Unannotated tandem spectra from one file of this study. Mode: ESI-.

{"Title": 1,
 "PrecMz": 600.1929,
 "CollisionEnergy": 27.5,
 "m_z": [59.013,71.012,79.956,93.033,95.013,96.959,101.023,108.044,123.044,140.034,150.055,155.034,191.055,600.194],
 "rel": [9.7,8.6,7.9,8.2,8.1,100.0,13.1,5.9,10.0,6.7,6.2,29.2,7.0,33.5]}

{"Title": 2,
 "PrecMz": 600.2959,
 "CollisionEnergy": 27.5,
 "m_z": [58.028,74.023,86.024,99.055,128.034,143.045,146.045,179.045,191.055,210.088,254.078,272.089,327.200,600.296],
 "rel": [13.9,26.0,12.3,23.7,64.5,87.9,9.5,22.1,12.9,17.8,52.3,100.0,8.4,48.9]}

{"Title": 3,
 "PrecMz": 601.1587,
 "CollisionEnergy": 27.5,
 "m_z": [79.956,96.959,601.158],
 "rel": [7.9,100.0,32.2]}

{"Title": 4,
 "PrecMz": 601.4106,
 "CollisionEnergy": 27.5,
 "m_z": [117.033,145.029,247.206,291.196,292.201,309.207,310.210],
 "rel": [6.9,21.9,4.1,55.2,3.9,100.0,6.4]}

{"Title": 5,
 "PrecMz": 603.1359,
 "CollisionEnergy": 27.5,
 "m_z": [59.012,93.033,119.049,190.998,191.055,381.061,529.099],
 "rel": [100.0,3.5,4.2,4.5,11.5,10.4,5.3]}

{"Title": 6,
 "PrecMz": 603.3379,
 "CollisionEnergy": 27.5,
 "m_z": [59.013,61.987,71.012,85.028,87.008,93.033,96.959,135.044,163.112,171.101,173.045,191.055,209.118,227.129],
 "rel": [41.9,8.3,8.5,13.1,6.2,23.5,9.0,11.7,5.9,6.8,20.8,78.5,100.0,13.6]}

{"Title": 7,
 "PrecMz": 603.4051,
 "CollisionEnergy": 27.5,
 "m_z": [117.033,119.049,121.028,145.029,146.032,603.405],
 "rel": [25.1,3.0,2.7,81.3,3.5,100.0]}

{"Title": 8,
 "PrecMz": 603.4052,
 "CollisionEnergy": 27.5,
 "m_z": [117.033,119.049,121.028,145.028,603.405],
 "rel": [21.6,2.8,2.7,74.1,100.0]}

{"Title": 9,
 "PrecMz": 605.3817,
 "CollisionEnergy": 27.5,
 "m_z": [93.033,165.128,244.108,247.206,273.186,291.196,292.200,313.178,605.382],
 "rel": [4.6,27.5,6.9,14.5,6.8,100.0,7.7,25.2,28.8]}

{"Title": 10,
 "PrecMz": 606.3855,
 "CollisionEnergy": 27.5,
 "m_z": [59.012,71.012,85.028,89.023,101.023,113.023,119.034,126.091,179.055,241.217,426.322,427.325,444.333,606.385],
 "rel": [100.0,59.6,10.4,67.1,40.4,22.9,34.0,6.9,14.8,11.1,41.4,6.1,18.6,69.1]}

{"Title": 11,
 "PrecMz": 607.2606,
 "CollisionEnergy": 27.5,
 "m_z": [59.012,71.012,85.028,87.007,89.023,101.023,113.023,119.034,179.055,209.118,235.082,385.187,397.134,415.146],
 "rel": [56.8,53.1,11.8,81.0,45.5,37.0,18.3,13.4,13.2,100.0,10.2,8.7,34.1,18.5]}

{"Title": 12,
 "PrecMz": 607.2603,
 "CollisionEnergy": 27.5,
 "m_z": [59.012,71.012,73.028,85.028,89.023,101.023,113.023,119.034,143.034,161.045,179.055,191.055,209.118,221.065],
 "rel": [88.1,66.6,13.6,9.4,96.8,78.8,29.2,34.7,9.1,19.3,100.0,8.8,14.3,28.5]}

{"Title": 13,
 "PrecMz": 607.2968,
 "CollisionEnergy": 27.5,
 "m_z": [59.012,68.997,69.941,71.012,87.007,89.023,97.065,101.023,139.075,157.086,195.065,201.076,499.146,517.157],
 "rel": [100.0,5.3,8.2,8.6,12.2,10.0,7.9,15.8,6.2,45.6,5.7,77.3,10.7,7.0]}

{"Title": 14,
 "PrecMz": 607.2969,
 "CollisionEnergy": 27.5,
 "m_z": [59.012,71.012,73.028,85.028,87.008,89.023,93.033,96.959,101.023,113.023,131.034,149.044,191.055,209.117],
 "rel": [83.4,63.0,10.7,17.1,12.6,99.9,10.9,26.7,52.7,12.7,40.6,100.0,53.0,11.3]}

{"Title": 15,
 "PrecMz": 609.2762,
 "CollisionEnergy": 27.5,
 "m_z": [59.012,71.012,85.028,87.007,89.023,101.023,102.055,113.023,119.034,128.034,146.045,179.055,549.254,550.257],
 "rel": [93.6,69.9,17.6,15.1,63.4,44.5,13.4,34.6,32.2,11.7,31.7,12.6,100.0,16.3]}

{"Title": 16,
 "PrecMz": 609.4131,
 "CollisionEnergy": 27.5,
 "m_z": [59.013,95.049,121.101,171.102,183.138,231.211,275.201,276.205,278.113,293.212,294.216,315.194,359.184,609.412],
 "rel": [4.7,3.7,24.7,68.8,5.0,6.7,87.9,6.0,9.9,100.0,6.6,54.8,12.0,73.1]}

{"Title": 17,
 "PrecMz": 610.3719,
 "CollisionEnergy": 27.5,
 "m_z": [59.012,71.013,78.958,96.959,96.968,101.023,113.023,191.055,197.118,198.122,277.217,412.343,574.395,610.370],
 "rel": [21.7,13.0,12.1,43.0,8.9,8.7,8.3,18.9,15.1,15.2,8.4,20.8,33.0,100.0]}

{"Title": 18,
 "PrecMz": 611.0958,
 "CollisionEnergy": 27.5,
 "m_z": [59.012,78.958,80.964,96.959,173.046,191.056,209.118,275.845,311.221,581.568],
 "rel": [46.0,100.0,39.7,53.3,75.0,100.0,51.0,42.4,78.0,57.9]}

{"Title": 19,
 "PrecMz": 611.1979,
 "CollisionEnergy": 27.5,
 "m_z": [149.023,164.047,165.018,166.026,180.042,181.050,193.013,195.066,208.037,211.061,223.061,225.076,265.072,449.145],
 "rel": [46.8,43.8,60.5,21.5,37.3,24.5,25.5,42.1,56.9,21.9,100.0,27.2,13.5,55.2]}

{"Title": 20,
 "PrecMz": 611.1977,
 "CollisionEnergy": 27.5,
 "m_z": [137.023,149.023,164.047,165.018,179.034,180.042,193.013,195.065,208.037,210.053,223.061,225.076,401.124,449.145],
 "rel": [5.8,22.0,14.2,41.5,7.5,26.5,14.1,33.6,28.4,5.8,100.0,42.0,7.4,17.2]}

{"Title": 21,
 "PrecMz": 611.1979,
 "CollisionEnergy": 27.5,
 "m_z": [149.023,164.047,165.018,166.027,180.042,181.050,191.055,195.065,208.037,211.060,223.061,225.076,265.072,449.145],
 "rel": [45.1,34.8,68.9,19.1,47.9,29.4,20.7,56.3,44.2,33.2,100.0,40.8,18.8,86.6]}

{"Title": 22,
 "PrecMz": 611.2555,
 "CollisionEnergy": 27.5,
 "m_z": [59.012,71.012,85.028,87.007,89.023,93.033,101.023,135.008,151.112,169.122,173.045,191.055,213.113,611.255],
 "rel": [18.2,13.6,9.0,6.3,9.0,11.6,9.9,6.0,12.4,79.6,10.5,46.0,16.7,100.0]}

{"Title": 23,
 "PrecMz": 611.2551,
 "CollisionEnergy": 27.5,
 "m_z": [59.012,71.012,85.028,87.007,89.023,93.033,101.023,113.023,151.112,169.122,170.126,191.055,213.113,611.255],
 "rel": [16.4,12.5,4.7,4.2,9.3,2.8,9.0,4.5,10.6,61.2,3.2,12.4,15.0,100.0]}

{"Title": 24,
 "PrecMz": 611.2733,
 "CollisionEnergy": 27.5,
 "m_z": [59.012,71.013,78.958,79.956,85.028,87.007,96.959,96.968,191.055,277.217,291.040,351.059,553.267],
 "rel": [5.1,5.1,13.7,4.2,4.2,5.5,100.0,17.9,14.2,16.3,3.3,13.1,4.8]}

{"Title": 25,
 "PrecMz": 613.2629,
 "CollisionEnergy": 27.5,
 "m_z": [59.012,71.013,109.065,171.101,191.055,197.118,199.097,207.102,209.118,225.112,253.093,435.185,461.200,613.265],
 "rel": [35.3,72.9,31.7,26.6,93.5,68.7,76.0,100.0,77.0,74.2,72.4,49.4,43.7,26.7]}

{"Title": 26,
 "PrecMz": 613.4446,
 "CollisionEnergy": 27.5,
 "m_z": [95.049,195.138,277.217,278.113,295.228,296.231,317.209,318.213,361.199,613.444],
 "rel": [6.7,16.5,14.8,4.6,100.0,7.2,46.7,4.6,8.1,17.0]}

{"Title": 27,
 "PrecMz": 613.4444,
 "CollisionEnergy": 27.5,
 "m_z": [171.102,277.217,278.221,295.228,296.231,317.210,361.199,613.443],
 "rel": [45.0,53.4,4.4,100.0,8.2,39.0,8.1,66.1]}

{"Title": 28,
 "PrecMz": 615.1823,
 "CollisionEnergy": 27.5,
 "m_z": [59.012,71.012,89.023,145.040,171.056,197.071,199.051,209.072,225.066,253.061,271.072,359.103,377.114,615.183],
 "rel": [12.3,9.8,8.5,100.0,9.7,8.7,19.7,7.8,25.5,31.7,12.2,22.7,23.0,30.0]}

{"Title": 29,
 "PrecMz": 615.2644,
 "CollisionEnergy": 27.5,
 "m_z": [59.012,83.049,93.033,96.959,163.112,171.102,191.055,207.102,209.118,210.121,225.112,227.128,253.046,306.076],
 "rel": [5.5,6.6,5.6,7.7,5.8,10.9,15.9,6.2,100.0,5.0,5.1,49.3,6.0,4.7]}

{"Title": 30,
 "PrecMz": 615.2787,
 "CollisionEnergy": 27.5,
 "m_z": [59.013,71.012,96.959,109.064,163.112,171.102,191.055,199.097,207.102,209.117,217.003,225.112,253.092,435.187],
 "rel": [41.5,34.2,18.4,30.5,18.4,90.2,24.2,36.2,100.0,50.8,20.9,51.9,35.7,26.6]}

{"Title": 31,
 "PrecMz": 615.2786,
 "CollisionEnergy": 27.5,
 "m_z": [59.012,71.013,85.028,89.023,101.023,113.023,150.031,191.055,208.037,223.061,417.251,579.302,580.305,615.279],
 "rel": [12.5,11.9,6.3,10.9,11.5,7.0,6.1,16.5,8.2,22.2,7.2,100.0,15.4,56.9]}

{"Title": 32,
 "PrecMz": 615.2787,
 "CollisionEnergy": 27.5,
 "m_z": [59.012,71.012,89.023,93.033,96.959,101.023,150.031,165.054,173.045,191.055,193.049,579.301,580.305,615.279],
 "rel": [21.7,16.0,20.1,13.1,11.3,12.4,8.9,8.3,9.0,40.8,9.0,100.0,15.0,40.9]}

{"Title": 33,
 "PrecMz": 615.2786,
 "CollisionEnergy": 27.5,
 "m_z": [59.012,71.013,85.028,89.023,101.023,113.023,150.031,191.055,208.037,223.061,417.251,579.302,580.305,615.279],
 "rel": [12.5,11.9,6.3,10.9,11.5,7.0,6.1,16.5,8.2,22.2,7.2,100.0,15.4,56.9]}

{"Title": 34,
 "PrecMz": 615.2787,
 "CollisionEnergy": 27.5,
 "m_z": [59.013,71.013,89.023,101.023,119.034,134.036,150.032,191.055,193.049,223.061,417.249,579.302,580.305,615.281],
 "rel": [20.6,14.3,15.7,11.0,7.4,9.7,8.3,17.7,16.7,7.5,7.0,100.0,14.3,24.5]}

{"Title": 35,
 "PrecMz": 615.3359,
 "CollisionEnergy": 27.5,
 "m_z": [96.959,129.066,130.086,134.036,143.118,178.026,191.055,193.050,200.140,281.161,299.172,527.283,571.309,615.337],
 "rel": [48.2,27.8,37.5,45.7,32.0,30.6,56.5,82.7,28.2,36.4,36.4,64.7,100.0,73.3]}

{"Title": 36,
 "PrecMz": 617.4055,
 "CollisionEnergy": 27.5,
 "m_z": [111.080,125.096,171.101,199.133,201.113,213.112,245.191,289.181,291.196,307.191,309.207,325.202,326.206,617.405],
 "rel": [7.5,22.0,11.7,18.0,41.0,32.4,8.5,52.7,22.7,95.1,100.0,83.3,7.6,19.4]}

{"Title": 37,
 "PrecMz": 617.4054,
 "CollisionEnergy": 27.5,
 "m_z": [111.080,125.096,137.096,139.112,171.102,201.112,213.113,289.181,291.197,307.191,309.207,310.210,325.202,326.204],
 "rel": [4.3,10.2,3.1,3.6,4.5,20.5,15.7,7.3,17.3,18.2,100.0,7.8,39.6,3.4]}

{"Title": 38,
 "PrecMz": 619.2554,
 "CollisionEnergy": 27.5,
 "m_z": [78.958,152.995,255.233,416.165,459.182,460.186,473.198,474.204,518.195,532.211,533.219,534.219,587.231,619.256],
 "rel": [14.9,10.0,13.8,14.1,100.0,8.3,15.8,6.3,43.3,9.2,80.7,12.8,6.3,64.7]}

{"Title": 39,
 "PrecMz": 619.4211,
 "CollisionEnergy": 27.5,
 "m_z": [57.033,113.096,125.096,127.112,139.112,201.113,213.113,227.128,291.196,309.207,310.211,311.222,327.217,328.220],
 "rel": [4.5,7.4,6.7,4.0,4.3,31.1,20.9,3.1,23.2,100.0,10.3,3.4,53.0,4.5]}

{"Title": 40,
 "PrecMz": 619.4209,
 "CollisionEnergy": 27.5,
 "m_z": [85.029,97.065,139.112,171.102,183.138,211.133,221.117,229.143,291.197,309.207,310.210,327.217,328.221,619.413],
 "rel": [4.6,3.8,3.6,12.9,4.3,14.7,3.4,8.1,20.4,100.0,8.5,82.6,5.4,8.0]}

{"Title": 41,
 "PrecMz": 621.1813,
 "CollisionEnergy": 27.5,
 "m_z": [59.013,61.987,71.013,85.028,89.023,93.033,101.023,163.003,173.044,190.998,191.055,206.021,399.107,561.291],
 "rel": [72.2,11.7,17.1,7.6,11.4,9.4,11.6,10.7,7.2,100.0,26.3,92.4,8.5,9.6]}

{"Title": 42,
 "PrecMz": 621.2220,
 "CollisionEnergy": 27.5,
 "m_z": [59.012,71.013,74.990,85.028,87.008,89.023,101.023,118.980,131.034,149.045,191.055,603.210,621.222],
 "rel": [16.5,12.9,19.4,3.6,4.2,20.4,8.6,100.0,10.1,6.1,10.6,8.1,67.6]}

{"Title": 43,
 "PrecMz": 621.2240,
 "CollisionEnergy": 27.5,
 "m_z": [59.012,71.013,89.023,101.023,113.023,117.055,119.034,279.108,280.112],
 "rel": [14.3,9.8,10.4,7.0,4.0,33.5,5.4,100.0,5.1]}

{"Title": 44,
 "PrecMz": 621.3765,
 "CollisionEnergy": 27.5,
 "m_z": [163.112,165.128,209.118,231.100,245.190,247.206,273.186,289.181,291.196,292.200,307.191,313.178,329.175,621.376],
 "rel": [6.1,24.8,25.5,32.1,9.7,11.8,7.5,26.7,100.0,7.1,23.5,10.2,12.6,17.6]}

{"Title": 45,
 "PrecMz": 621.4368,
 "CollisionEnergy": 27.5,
 "m_z": [167.107,201.112,213.113,293.212,311.222,312.226,327.217],
 "rel": [4.9,7.2,4.5,7.2,100.0,8.1,9.9]}

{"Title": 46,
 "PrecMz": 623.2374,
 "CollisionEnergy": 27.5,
 "m_z": [120.995,191.055],
 "rel": [100.0,10.9]}

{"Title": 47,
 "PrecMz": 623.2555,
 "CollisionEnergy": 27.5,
 "m_z": [59.012,71.012,89.023,93.033,97.028,101.023,109.065,163.112,191.055,207.102,225.113,397.134,415.146,623.256],
 "rel": [35.4,24.5,21.7,10.2,9.8,16.7,41.5,22.2,33.6,100.0,79.2,30.7,23.6,65.3]}

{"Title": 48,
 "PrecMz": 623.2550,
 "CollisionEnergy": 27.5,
 "m_z": [59.012,71.013,89.023,101.023,109.065,135.044,163.112,191.055,207.102,225.113,352.080,397.135,415.146,623.257],
 "rel": [34.5,25.3,20.5,17.5,44.8,22.4,21.2,65.2,100.0,75.5,11.9,35.8,25.7,63.0]}

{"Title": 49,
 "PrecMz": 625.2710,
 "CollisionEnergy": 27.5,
 "m_z": [59.013,71.013,83.049,89.023,101.023,113.023,119.034,163.112,209.082,209.118,210.121,227.128,397.135,415.146],
 "rel": [30.2,15.4,6.1,14.5,12.1,5.8,4.6,5.1,8.6,100.0,5.3,21.8,25.8,14.9]}

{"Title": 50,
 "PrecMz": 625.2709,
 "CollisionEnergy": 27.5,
 "m_z": [59.012,71.012,83.049,89.023,101.023,113.023,119.034,125.023,163.112,209.118,210.121,227.128,397.135,415.145],
 "rel": [15.6,10.5,5.7,12.4,9.3,3.9,3.8,3.8,5.1,100.0,5.8,13.3,16.6,11.4]}

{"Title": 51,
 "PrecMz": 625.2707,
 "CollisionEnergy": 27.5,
 "m_z": [59.012,71.012,83.049,89.023,101.023,113.023,119.034,163.112,209.118,210.121,227.128,235.082,397.135,415.146],
 "rel": [14.6,12.4,6.1,13.2,11.5,5.4,4.4,4.1,100.0,5.6,18.2,4.7,28.3,18.1]}

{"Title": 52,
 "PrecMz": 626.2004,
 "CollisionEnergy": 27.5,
 "m_z": [59.012,71.012,85.028,89.023,93.033,95.012,101.023,113.023,119.034,143.034,161.044,179.055,191.055,317.059],
 "rel": [100.0,46.5,10.5,59.1,3.5,3.8,26.0,17.6,27.4,5.1,5.7,8.0,12.9,11.7]}

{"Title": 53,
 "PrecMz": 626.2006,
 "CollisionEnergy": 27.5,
 "m_z": [59.012,71.012,85.028,89.023,101.023,113.023,119.034,143.034,161.044,179.055,191.055,317.058,404.127,566.180],
 "rel": [100.0,47.3,11.1,62.4,29.2,17.9,25.7,5.3,6.7,10.6,11.7,11.9,9.3,12.1]}

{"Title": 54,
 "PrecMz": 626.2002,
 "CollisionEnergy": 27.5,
 "m_z": [59.012,71.012,73.028,85.028,101.023,113.023,191.055,244.029,259.053,342.088,404.126,405.130,566.179,567.182],
 "rel": [100.0,31.4,9.7,15.6,31.9,12.0,14.3,21.2,37.1,11.6,74.0,11.2,93.2,15.6]}

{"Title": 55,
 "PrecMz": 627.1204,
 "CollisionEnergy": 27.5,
 "m_z": [59.012,149.023,150.031,165.055,191.055,195.066,209.081,271.025,287.020,299.020,315.014,332.016,357.134,627.116],
 "rel": [62.9,27.5,35.9,56.4,40.6,82.3,29.9,27.9,37.8,18.6,100.0,21.1,37.7,30.9]}

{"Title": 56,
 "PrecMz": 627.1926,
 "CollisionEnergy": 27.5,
 "m_z": [71.012,87.008,111.007,137.024,165.018,179.034,180.042,195.066,210.054,225.076,337.093,491.154,609.184,627.193],
 "rel": [12.7,30.7,10.7,16.4,100.0,27.4,60.0,76.1,16.3,47.5,40.0,23.5,12.3,68.7]}

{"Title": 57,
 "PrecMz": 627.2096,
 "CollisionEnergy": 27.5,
 "m_z": [191.055,452.147,481.150,482.153,495.167,496.169,508.173,540.159,551.194,552.195,572.155,586.168,595.183,627.209],
 "rel": [2.6,5.0,8.5,2.9,18.2,2.3,3.0,4.2,42.8,9.3,3.0,2.7,10.2,100.0]}

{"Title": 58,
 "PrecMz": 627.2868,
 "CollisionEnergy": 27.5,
 "m_z": [59.012,71.013,87.008,89.023,101.023,111.007,113.023,119.034,165.018,179.055,195.066,322.044,545.749,567.265],
 "rel": [100.0,47.6,9.8,75.3,27.2,8.8,28.6,30.9,11.6,38.5,7.5,7.4,8.4,20.5]}

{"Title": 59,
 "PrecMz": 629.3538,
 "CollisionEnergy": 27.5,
 "m_z": [59.013,71.012,73.028,83.012,85.028,89.023,99.008,101.023,113.023,119.034,161.045,191.055,467.301,629.354],
 "rel": [34.3,71.5,18.8,12.4,30.2,20.5,8.6,66.1,28.5,9.8,30.3,15.5,36.7,100.0]}

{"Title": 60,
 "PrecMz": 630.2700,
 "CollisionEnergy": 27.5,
 "m_z": [58.028,74.023,99.055,128.034,143.045,160.006,179.045,191.055,210.088,254.078,272.089,288.065,306.076,307.079],
 "rel": [5.1,10.9,8.2,26.8,36.8,11.0,7.8,19.4,7.6,9.5,17.3,7.0,100.0,5.3]}

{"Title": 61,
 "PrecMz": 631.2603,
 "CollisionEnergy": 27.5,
 "m_z": [59.012,71.013,81.033,83.049,97.028,109.065,135.081,142.026,163.112,171.102,181.122,199.097,207.102,225.113],
 "rel": [19.8,13.7,6.6,8.3,14.5,79.5,11.2,7.4,39.5,6.7,17.6,7.3,100.0,36.6]}

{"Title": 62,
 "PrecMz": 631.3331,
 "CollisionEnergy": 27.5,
 "m_z": [59.012,71.012,73.028,85.028,89.023,101.023,109.065,113.023,131.034,149.045,163.112,191.055,207.102,225.113],
 "rel": [83.8,59.3,7.4,9.0,90.7,43.7,17.8,10.9,35.6,100.0,8.9,29.1,21.4,7.8]}

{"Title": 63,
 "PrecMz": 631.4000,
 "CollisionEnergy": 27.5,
 "m_z": [78.958,95.049,105.033,132.021,133.028,160.016,175.039,177.018,209.116,395.146,616.376,617.379,631.400],
 "rel": [2.3,2.0,7.9,4.8,51.2,18.2,18.7,9.2,2.3,3.7,27.8,6.1,100.0]}

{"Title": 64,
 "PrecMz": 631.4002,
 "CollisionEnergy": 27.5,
 "m_z": [78.958,95.049,105.033,132.020,133.028,160.016,175.039,177.018,616.375,617.379,631.400],
 "rel": [2.6,1.7,7.2,4.8,47.8,17.3,16.0,6.4,23.7,4.8,100.0]}

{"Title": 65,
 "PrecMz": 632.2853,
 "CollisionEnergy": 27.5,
 "m_z": [58.028,74.023,99.055,128.034,143.045,160.006,179.045,191.055,209.118,210.088,254.078,272.089,288.066,306.076],
 "rel": [5.3,13.0,11.0,28.2,36.4,10.3,8.4,10.8,5.3,6.9,10.0,16.6,7.5,100.0]}

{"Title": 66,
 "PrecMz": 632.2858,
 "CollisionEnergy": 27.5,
 "m_z": [74.023,99.055,128.034,143.045,160.006,179.045,191.055,210.088,254.078,272.089,288.066,306.076,307.079,566.330],
 "rel": [12.0,10.2,26.1,37.5,10.2,8.2,6.0,7.6,8.7,16.5,6.3,100.0,5.1,6.2]}

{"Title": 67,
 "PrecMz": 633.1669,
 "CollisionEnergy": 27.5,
 "m_z": [59.012,69.033,71.012,87.007,93.033,101.023,113.024,115.003,127.039,153.055,175.024,181.049,225.040,457.135],
 "rel": [13.4,5.0,19.5,32.5,3.2,7.1,3.7,56.7,12.9,8.7,100.0,6.6,3.3,55.3]}

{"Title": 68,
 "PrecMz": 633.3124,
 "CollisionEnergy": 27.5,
 "m_z": [59.012,71.012,89.023,97.065,123.080,125.096,187.097,191.056,209.118,227.129,405.177,423.187,615.303,633.312],
 "rel": [7.5,6.5,5.0,13.6,8.4,100.0,79.6,6.4,32.7,5.3,5.7,24.8,5.6,77.6]}

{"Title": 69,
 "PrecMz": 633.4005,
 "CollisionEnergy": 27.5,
 "m_z": [111.080,123.080,125.096,127.112,137.096,171.102,199.133,201.112,213.113,289.181,307.191,308.194,325.202,326.205],
 "rel": [8.7,7.2,17.6,6.3,6.9,10.2,9.6,44.3,29.6,41.9,82.6,6.5,100.0,8.4]}

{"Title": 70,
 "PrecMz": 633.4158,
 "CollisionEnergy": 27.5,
 "m_z": [78.958,105.033,132.020,133.028,152.995,160.016,171.102,175.039,177.018,309.207,341.233,618.392,619.392,633.416],
 "rel": [5.6,7.1,4.4,46.6,4.9,15.4,2.5,13.3,6.1,8.6,5.1,22.0,4.5,100.0]}

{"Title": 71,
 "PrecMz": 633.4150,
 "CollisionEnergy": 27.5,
 "m_z": [78.958,95.049,105.033,132.020,133.028,152.995,160.016,175.039,177.019,291.196,618.393,619.395,633.416],
 "rel": [4.3,2.1,8.4,3.3,50.9,3.3,17.0,14.7,8.8,1.8,24.0,4.8,100.0]}

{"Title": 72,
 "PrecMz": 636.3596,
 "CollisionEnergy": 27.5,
 "m_z": [59.012,71.013,83.049,85.028,89.023,93.033,101.023,113.023,119.034,173.045,191.055,257.212,445.187,636.360],
 "rel": [25.3,16.6,4.3,7.8,12.7,6.8,10.7,5.4,4.7,4.2,32.9,6.8,7.3,100.0]}

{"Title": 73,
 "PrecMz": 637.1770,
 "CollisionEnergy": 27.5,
 "m_z": [59.012,71.012,161.023,163.003,176.047,179.034,190.998,191.055,192.003,194.058,206.021,207.028,209.081,415.103],
 "rel": [64.8,4.3,7.8,13.0,5.5,14.4,100.0,12.8,5.5,14.5,88.2,7.9,49.2,6.4]}

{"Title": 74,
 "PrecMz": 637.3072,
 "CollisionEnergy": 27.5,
 "m_z": [59.012,71.012,89.023,101.023,109.065,163.112,171.102,181.123,191.055,207.102,225.113,253.092,461.202,619.312],
 "rel": [28.4,56.8,7.9,9.9,30.9,18.6,9.4,6.3,6.9,100.0,56.1,21.0,18.7,9.8]}

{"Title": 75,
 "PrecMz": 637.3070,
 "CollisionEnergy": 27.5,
 "m_z": [59.013,71.013,85.028,89.023,97.028,101.023,109.065,113.023,163.112,171.102,207.102,225.113,253.092,461.202],
 "rel": [35.8,71.1,7.4,10.6,6.4,15.5,36.2,8.8,18.9,11.6,100.0,53.5,26.8,18.6]}

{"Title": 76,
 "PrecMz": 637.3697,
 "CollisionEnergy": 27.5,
 "m_z": [78.958,96.968,152.995,201.112,209.118,255.233,256.236,291.196,309.206,381.132,391.225,409.235,619.362,637.369],
 "rel": [100.0,7.1,58.1,13.1,20.8,73.8,7.6,7.9,16.7,7.3,17.6,7.5,23.6,41.7]}

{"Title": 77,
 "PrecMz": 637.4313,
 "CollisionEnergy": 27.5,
 "m_z": [99.080,139.111,171.102,183.138,199.133,211.133,229.144,289.181,307.191,329.233,330.237],
 "rel": [4.4,3.9,10.6,4.7,7.3,22.3,13.5,17.7,37.7,100.0,10.0]}

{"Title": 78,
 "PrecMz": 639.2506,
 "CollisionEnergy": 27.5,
 "m_z": [59.012,69.033,71.012,85.028,87.008,89.023,101.023,113.023,155.034,179.107,191.055,197.118,241.108,639.250],
 "rel": [21.9,5.6,17.8,4.7,5.0,13.2,13.7,4.8,4.8,6.0,7.7,70.4,7.9,100.0]}

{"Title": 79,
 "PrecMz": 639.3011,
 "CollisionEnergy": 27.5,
 "m_z": [59.012,61.987,68.997,69.033,71.012,95.013,101.023,121.029,123.044,155.034,313.179,331.191,407.207,639.301],
 "rel": [16.9,21.0,26.8,34.2,13.7,32.7,48.8,19.1,18.3,100.0,10.2,21.4,10.9,70.8]}

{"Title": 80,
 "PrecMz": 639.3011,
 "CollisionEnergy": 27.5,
 "m_z": [59.012,61.987,68.997,69.033,71.012,95.013,101.023,121.029,123.044,155.034,313.179,331.191,407.207,639.301],
 "rel": [16.9,21.0,26.8,34.2,13.7,32.7,48.8,19.1,18.3,100.0,10.2,21.4,10.9,70.8]}

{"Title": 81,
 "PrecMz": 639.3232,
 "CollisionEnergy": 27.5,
 "m_z": [59.013,71.012,72.992,85.028,87.008,89.023,93.033,96.959,101.023,113.023,119.034,173.045,191.055,579.301],
 "rel": [65.2,43.6,10.2,24.8,14.1,43.1,21.7,18.9,32.8,14.5,13.1,17.4,100.0,76.8]}

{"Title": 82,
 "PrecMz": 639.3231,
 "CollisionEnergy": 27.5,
 "m_z": [59.012,71.012,73.028,85.028,88.986,89.023,101.023,113.023,119.034,161.044,191.055,417.250,579.302,580.304],
 "rel": [43.5,33.2,7.1,12.8,5.0,24.1,21.0,14.0,9.0,6.9,19.8,13.7,100.0,13.6]}

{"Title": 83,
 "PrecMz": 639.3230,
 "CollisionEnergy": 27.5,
 "m_z": [59.013,71.012,73.028,85.028,89.023,95.012,101.023,113.023,119.034,191.055,417.155,417.249,579.302,580.305],
 "rel": [40.5,33.9,6.1,11.2,21.4,4.2,20.0,12.8,8.7,14.3,10.9,9.4,100.0,9.6]}

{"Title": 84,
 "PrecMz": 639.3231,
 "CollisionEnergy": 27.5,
 "m_z": [59.012,71.013,85.028,87.007,89.023,93.033,96.959,101.023,113.023,118.979,120.996,173.044,191.055,579.301],
 "rel": [66.0,46.6,25.4,10.9,46.5,25.5,18.9,33.0,18.1,10.9,19.4,17.2,100.0,95.0]}

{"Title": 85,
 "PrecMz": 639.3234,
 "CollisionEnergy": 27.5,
 "m_z": [59.012,71.013,73.028,85.028,89.023,93.033,101.023,113.023,161.045,173.045,179.055,191.055,417.249,579.302],
 "rel": [54.7,72.5,15.4,30.1,43.0,16.4,53.2,22.5,15.1,13.5,18.5,69.6,25.3,100.0]}

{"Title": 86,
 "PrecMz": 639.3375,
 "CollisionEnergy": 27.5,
 "m_z": [59.012,71.012,101.023,125.096,171.102,209.117,211.133,233.154,249.149,385.237,403.249,421.259,621.327,639.338],
 "rel": [30.1,36.3,20.1,17.0,100.0,20.3,18.8,35.9,46.4,33.1,61.3,22.3,78.1,64.4]}

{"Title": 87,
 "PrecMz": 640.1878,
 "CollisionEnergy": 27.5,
 "m_z": [59.013,68.997,71.012,83.013,96.959,99.008,101.023,111.008,112.987,115.003,142.998,145.013,173.008,191.055],
 "rel": [8.4,13.5,22.4,6.8,100.0,28.6,25.5,11.3,73.2,7.9,34.2,7.6,33.5,9.9]}

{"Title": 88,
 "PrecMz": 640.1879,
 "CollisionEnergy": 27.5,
 "m_z": [59.013,68.997,71.012,85.028,99.008,101.023,111.008,112.987,115.003,129.018,142.998,145.013,173.008,191.055],
 "rel": [9.6,17.0,23.3,8.2,35.9,35.9,17.5,100.0,10.1,11.0,52.3,9.8,52.3,17.2]}

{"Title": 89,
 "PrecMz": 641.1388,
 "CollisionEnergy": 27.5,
 "m_z": [96.959,112.987,191.055],
 "rel": [100.0,3.5,3.9]}

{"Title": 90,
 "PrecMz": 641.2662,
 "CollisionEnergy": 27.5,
 "m_z": [59.013,71.013,89.023,99.007,101.023,163.112,181.123,191.055,199.133,207.102,225.113,243.123,623.261,641.267],
 "rel": [13.7,13.0,11.2,10.1,9.4,6.2,14.4,21.9,17.0,24.7,49.8,17.4,15.5,100.0]}

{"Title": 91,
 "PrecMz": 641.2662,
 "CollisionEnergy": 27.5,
 "m_z": [59.013,71.013,89.023,99.008,101.023,181.123,191.055,199.133,207.102,225.113,243.123,397.134,623.261,641.267],
 "rel": [14.1,13.4,9.0,10.1,7.9,12.4,20.4,16.4,27.0,48.0,15.6,5.1,15.6,100.0]}

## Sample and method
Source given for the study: Hydrangea macrophylla
Acquired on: Q Exactive
Study: Reference metabolome of Hydrangea macrophylla, several tissues, redundant spectra removed
